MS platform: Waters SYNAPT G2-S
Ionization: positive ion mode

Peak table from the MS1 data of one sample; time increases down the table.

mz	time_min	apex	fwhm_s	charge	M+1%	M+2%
310.011	19.23	1.2e2	14	-	-	-
244.022	19.25	3.1e2	15	-	-	-
414.959	19.25	2.2e2	5	-	-	-
344.984	19.25	2.1e2	24	-	-	-
834.254	19.25	1.7e2	13	-	-	-
482.403	19.25	1.4e2	18	-	-	-
693.178	19.26	3.2e2	14	1	32	-
359.239	19.26	3.1e2	7	-	-	-
404.995	19.26	3.0e2	17	-	-	-
200.973	19.26	2.0e2	8	-	-	-
547.001	19.26	2.0e2	17	-	-	-
663.449	19.26	1.9e2	4	-	-	-
180.978	19.28	3.7e2	16	-	-	-
354.284	19.28	3.2e2	16	-	-	-
244.981	19.28	3.1e2	14	-	-	-
389.009	19.28	2.3e2	16	-	-	-
360.956	19.28	2.2e2	10	-	-	-
280.979	19.28	2.0e2	14	-	-	-
274.975	19.28	1.8e2	15	-	-	-
300.989	19.28	1.6e2	13	-	-	-
359.234	19.28	1.6e2	11	-	-	-
658.505	19.28	1.2e2	19	-	-	-
420.963	19.30	4.1e2	21	1	19	-
335.343	19.30	2.9e2	7	-	-	-
496.951	19.30	2.5e2	15	-	-	-
526.009	19.30	1.8e2	19	-	-	-
280.096	19.30	1.8e2	12	-	-	-
622.987	19.30	1.2e2	12	-	-	-
389.396	19.30	1.2e2	19	-	-	-
326.377	19.32	3.1e2	12	-	-	-
240.002	19.32	2.7e2	12	-	-	-
129.138	19.32	1.9e2	7	-	-	-
429.241	19.32	1.7e2	41	-	-	-
800.252	19.32	1.5e2	8	-	-	-
401.217	19.32	1.4e2	15	-	-	-
537.167	19.32	1.3e2	11	-	-	-
438.965	19.32	1.3e2	11	-	-	-
286.337	19.32	1.2e2	13	-	-	-
833.248	19.33	4.2e2	8	-	-	-
466.001	19.33	2.6e2	17	-	-	-
209.155	19.33	1.9e2	12	-	-	-
326.984	19.33	1.7e2	15	-	-	-
199.180	19.33	1.6e2	24	-	-	-
303.015	19.33	1.6e2	7	-	-	-
183.997	19.33	1.5e2	15	-	-	-
327.007	19.33	1.4e2	8	-	-	-
143.039	19.35	4.1e2	5	-	-	-
260.959	19.35	2.9e2	14	-	-	-
525.010	19.35	2.1e2	24	-	-	-
836.229	19.35	1.6e2	7	-	-	-
233.078	19.35	1.2e2	5	-	-	-
300.024	19.38	3.5e2	14	-	-	-
230.140	19.38	2.7e2	9	-	-	-
354.287	19.38	2.0e2	20	-	-	-
247.005	19.40	3.5e2	16	-	-	-
308.008	19.40	2.4e2	13	-	-	-
260.000	19.40	1.9e2	10	-	-	-
245.019	19.40	1.4e2	12	-	-	-
801.240	19.41	1.6e2	18	-	-	-
370.017	19.41	1.4e2	9	-	-	-
280.981	19.43	2.8e2	8	-	-	-
687.194	19.43	2.6e2	15	-	-	-
346.309	19.43	1.8e2	29	-	-	-
101.020	19.45	3.1e2	34	-	-	-
835.228	19.45	1.9e2	7	-	-	-
681.495	19.45	1.7e2	9	-	-	-
241.001	19.45	1.6e2	6	-	-	-
288.045	19.45	1.3e2	10	-	-	-
125.072	19.45	1.2e2	10	-	-	-
368.425	19.45	1.2e2	13	-	-	-
486.495	19.46	3.4e2	10	-	-	-
612.186	19.46	2.3e2	13	-	-	-
245.015	19.48	1.7e2	4	-	-	-
107.009	19.48	1.4e2	27	-	-	-
760.225	19.50	3.5e2	17	-	-	-
280.094	19.50	2.1e2	9	-	-	-
760.203	19.50	2.0e2	14	-	-	-
389.010	19.52	1.8e2	9	-	-	-
542.980	19.52	1.3e2	7	-	-	-
124.087	19.53	4.0e2	15	-	-	-
800.243	19.53	1.8e2	36	-	-	-
226.022	19.53	1.6e2	17	-	-	-
141.005	19.53	1.3e2	22	-	-	-
705.129	19.53	1.3e2	12	-	-	-
578.953	19.53	1.2e2	13	-	-	-
710.196	19.55	4.0e2	6	-	-	-
123.040	19.55	2.0e2	5	-	-	-
496.949	19.57	2.0e2	11	-	-	-
779.147	19.57	1.6e2	11	-	-	-
243.989	19.57	1.6e2	11	-	-	-
258.994	19.58	2.8e2	8	-	-	-
436.941	19.58	2.1e2	39	-	-	-
264.989	19.58	2.0e2	6	-	-	-
335.341	19.58	1.6e2	10	-	-	-
482.976	19.58	1.4e2	20	-	-	-
170.066	19.58	1.2e2	17	-	-	-
309.013	19.60	3.7e2	14	-	-	-
323.993	19.60	3.3e2	7	-	-	-
562.980	19.60	1.3e2	8	-	-	-
101.950	19.60	1.3e2	8	-	-	-
388.387	19.60	1.3e2	15	-	-	-
834.252	19.60	1.3e2	8	-	-	-
399.973	19.62	3.0e2	11	-	-	-
244.018	19.62	2.3e2	14	-	-	-
184.000	19.62	1.9e2	29	-	-	-
200.973	19.62	1.4e2	14	-	-	-
340.988	19.65	3.1e2	12	-	-	-
160.046	19.65	2.7e2	18	-	-	-
302.018	19.65	1.4e2	11	-	-	-
413.267	19.66	1.9e2	11	-	-	-
139.123	19.66	1.6e2	18	-	-	-
316.998	19.66	1.4e2	14	-	-	-
399.249	19.68	2.4e2	14	-	-	-
637.467	19.68	1.9e2	11	-	-	-
385.995	19.68	1.7e2	16	-	-	-
611.183	19.70	3.2e2	26	-	-	-
224.028	19.70	1.8e2	8	-	-	-
199.181	19.70	1.5e2	8	-	-	-
203.062	19.72	2.7e2	10	-	-	-
496.957	19.72	2.4e2	15	-	-	-
355.068	19.72	1.9e2	14	-	-	-
536.166	19.72	1.8e2	22	-	-	-
146.166	19.72	1.4e2	12	-	-	-
451.022	19.72	1.3e2	14	-	-	-
438.964	19.72	1.2e2	11	-	-	-
143.040	19.73	3.9e2	21	-	-	-
225.023	19.73	1.8e2	8	-	-	-
327.004	19.73	1.4e2	12	-	-	-
687.189	19.73	1.2e2	7	-	-	-
245.017	19.75	3.0e2	15	-	-	-
240.002	19.75	2.0e2	19	-	-	-
247.165	19.75	1.2e2	8	-	-	-
306.302	19.77	1.5e2	18	-	-	-
278.952	19.78	2.2e2	12	-	-	-
103.076	19.78	1.7e2	8	-	-	-
487.515	19.78	1.4e2	8	-	-	-
271.166	19.78	1.2e2	11	-	-	-
189.114	19.78	1.2e2	19	-	-	-
612.180	19.80	2.1e2	21	1	60	-
182.189	19.80	1.6e2	12	-	-	-
339.970	19.80	1.5e2	15	-	-	-
207.123	19.82	1.7e2	8	-	-	-
694.181	19.82	1.3e2	7	-	-	-
257.963	19.84	2.3e2	5	-	-	-
129.102	19.84	1.8e2	46	-	-	-
288.041	19.85	3.0e2	12	-	-	-
244.978	19.85	2.6e2	9	-	-	-
169.134	19.85	2.0e2	13	-	-	-
540.992	19.85	1.9e2	14	-	-	-
715.160	19.85	1.4e2	7	-	-	-
133.064	19.87	3.7e2	26	-	-	-
760.209	19.87	2.9e2	15	-	-	-
341.990	19.87	1.8e2	6	-	-	-
781.151	19.89	1.8e2	11	-	-	-
141.005	19.89	1.4e2	28	-	-	-
376.357	19.89	1.2e2	30	-	-	-
404.990	19.92	3.9e2	22	-	-	-
356.964	19.92	2.7e2	31	-	-	-
181.169	19.92	2.0e2	11	-	-	-
140.988	19.92	1.9e2	19	-	-	-
199.180	19.92	1.8e2	28	-	-	-
464.993	19.92	1.6e2	8	-	-	-
413.268	19.92	1.5e2	18	-	-	-
173.079	19.92	1.5e2	14	-	-	-
526.010	19.92	1.4e2	30	-	-	-
324.985	19.93	3.7e2	9	-	-	-
228.010	19.93	3.4e2	19	-	-	-
687.200	19.93	3.2e2	12	1	56	-
103.006	19.93	2.7e2	18	-	-	-
400.974	19.93	2.2e2	7	-	-	-
229.006	19.93	2.1e2	17	-	-	-
126.999	19.93	2.1e2	19	-	-	-
422.976	19.93	1.9e2	26	-	-	-
259.998	19.93	1.7e2	9	-	-	-
244.981	19.95	3.2e2	20	-	-	-
287.047	19.95	2.9e2	5	-	-	-
260.957	19.95	2.8e2	33	-	-	-
230.139	19.95	2.6e2	14	-	-	-
368.025	19.95	1.7e2	12	-	-	-
551.626	19.95	1.7e2	10	-	-	-
183.999	19.95	1.5e2	15	-	-	-
224.025	19.97	2.9e2	23	-	-	-
834.227	19.97	2.6e2	7	-	-	-
556.959	19.97	2.4e2	9	-	-	-
405.994	19.97	1.6e2	9	-	-	-
156.966	19.97	1.5e2	45	-	-	-
325.013	19.97	1.5e2	6	-	-	-
384.998	19.98	4.1e2	24	-	-	-
300.023	19.98	2.3e2	13	-	-	-
200.974	19.98	1.9e2	12	-	-	-
399.248	19.98	1.9e2	9	-	-	-
258.279	19.98	1.7e2	15	-	-	-
688.190	19.98	1.5e2	9	-	-	-
209.173	19.98	1.2e2	18	-	-	-
799.243	20.00	3.9e2	5	-	-	-
267.038	20.00	3.3e2	23	-	-	-
835.239	20.00	3.1e2	29	-	-	-
226.180	20.00	3.0e2	6	-	-	-
175.133	20.00	2.1e2	12	-	-	-
487.499	20.00	2.1e2	14	-	-	-
